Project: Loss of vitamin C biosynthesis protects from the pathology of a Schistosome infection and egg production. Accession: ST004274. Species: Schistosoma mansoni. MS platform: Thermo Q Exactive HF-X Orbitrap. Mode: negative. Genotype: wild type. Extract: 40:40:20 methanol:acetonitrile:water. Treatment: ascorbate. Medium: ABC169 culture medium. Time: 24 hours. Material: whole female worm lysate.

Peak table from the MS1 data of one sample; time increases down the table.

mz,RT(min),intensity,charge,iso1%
97.066,1.32,1.6e6,-,-
203.093,1.32,1.4e6,-,-
127.040,1.32,1.4e6,-,-
102.064,1.32,1.4e6,-,-
224.166,1.32,1.3e6,-,-
107.050,1.32,9.3e5,-,-
175.098,1.32,8.3e5,-,-
181.087,1.32,8.2e5,-,-
277.123,1.32,7.4e5,-,-
524.299,1.33,2.1e6,-,-
409.236,1.33,1.7e6,-,-
435.252,1.33,1.5e6,-,-
437.268,1.33,1.5e6,-,-
306.077,1.33,1.1e6,-,-
283.119,1.33,8.9e5,-,-
508.304,1.33,7.6e5,-,-
157.126,1.33,7.4e5,-,-
233.104,1.33,5.3e5,-,-
129.094,1.35,9.6e5,-,-
819.596,1.35,5.4e5,-,-
867.595,1.35,4.7e5,-,-
893.611,1.35,2.8e5,-,-
135.016,1.37,1.8e6,-,-
169.098,1.37,1.4e6,-,-
255.311,1.37,1.0e6,-,-
894.624,1.37,5.0e5,-,-
844.608,1.37,4.7e5,-,-
111.009,1.37,4.0e5,-,-
206.082,1.37,3.9e5,-,-
166.023,1.37,3.8e5,-,-
178.051,1.37,3.7e5,-,-
74.025,1.37,3.3e5,-,-
389.291,1.37,3.0e5,-,-
790.561,1.37,3.0e5,-,-
205.124,1.37,3.0e5,-,-
870.616,1.37,2.8e5,-,-
94.030,1.37,2.8e5,-,-
102.056,1.39,1.8e6,-,-
270.102,1.39,1.6e6,-,-
156.991,1.39,1.5e6,-,-
695.312,1.39,1.1e6,-,-
146.025,1.39,1.0e6,-,-
239.033,1.39,8.5e5,-,-
135.075,1.39,7.6e5,-,-
120.038,1.39,5.0e5,-,-
126.996,1.39,4.4e5,-,-
255.266,1.39,3.6e5,-,-
255.201,1.39,3.5e5,-,-
865.580,1.39,3.3e5,-,-
237.150,1.39,3.1e5,-,-
239.165,1.39,2.8e5,-,-
283.155,1.39,2.2e5,-,-
794.570,1.39,2.0e5,-,-
840.577,1.41,2.0e6,1,47
124.040,1.41,1.3e6,-,-
137.024,1.41,6.3e5,-,-
326.111,1.41,4.3e5,-,-
896.638,1.41,3.8e5,-,-
473.282,1.41,3.7e5,-,-
277.145,1.41,3.6e5,-,-
365.343,1.41,2.9e5,-,-
71.014,1.41,2.6e5,-,-
351.327,1.41,2.2e5,-,-
93.035,1.41,2.2e5,-,-
255.249,1.45,2.2e5,-,-
110.025,1.49,2.5e5,-,-
134.047,1.50,2.1e6,1,14
179.056,1.50,1.3e6,-,-
255.241,1.50,9.8e5,-,-
239.077,1.50,8.5e5,-,-
283.355,1.50,4.8e5,-,-
283.274,1.50,4.0e5,-,-
255.206,1.50,2.1e5,-,-
101.080,1.50,1.9e5,-,-
208.062,1.50,1.7e5,-,-
123.009,1.50,1.7e5,-,-
135.057,1.50,1.6e5,-,-
155.004,1.50,1.3e5,-,-
113.036,1.50,1.2e5,-,-
152.035,1.50,1.1e5,-,-
147.029,1.50,1.1e5,-,-
197.082,1.50,1.1e5,-,-
88.040,1.52,1.7e6,-,-
255.160,1.52,5.1e5,-,-
136.040,1.52,4.5e5,-,-
112.999,1.52,2.6e5,-,-
162.020,1.52,2.6e5,-,-
136.078,1.52,1.4e5,-,-
213.077,1.52,1.3e5,-,-
207.051,1.52,1.2e5,-,-
101.024,1.54,2.2e6,-,-
255.156,1.54,8.5e5,-,-
133.006,1.54,6.8e5,-,-
142.051,1.54,4.8e5,-,-
135.055,1.54,2.9e5,-,-
135.037,1.54,2.6e5,-,-
194.046,1.54,2.2e5,-,-
86.025,1.54,2.2e5,-,-
132.038,1.54,1.8e5,-,-
136.863,1.54,1.5e5,-,-
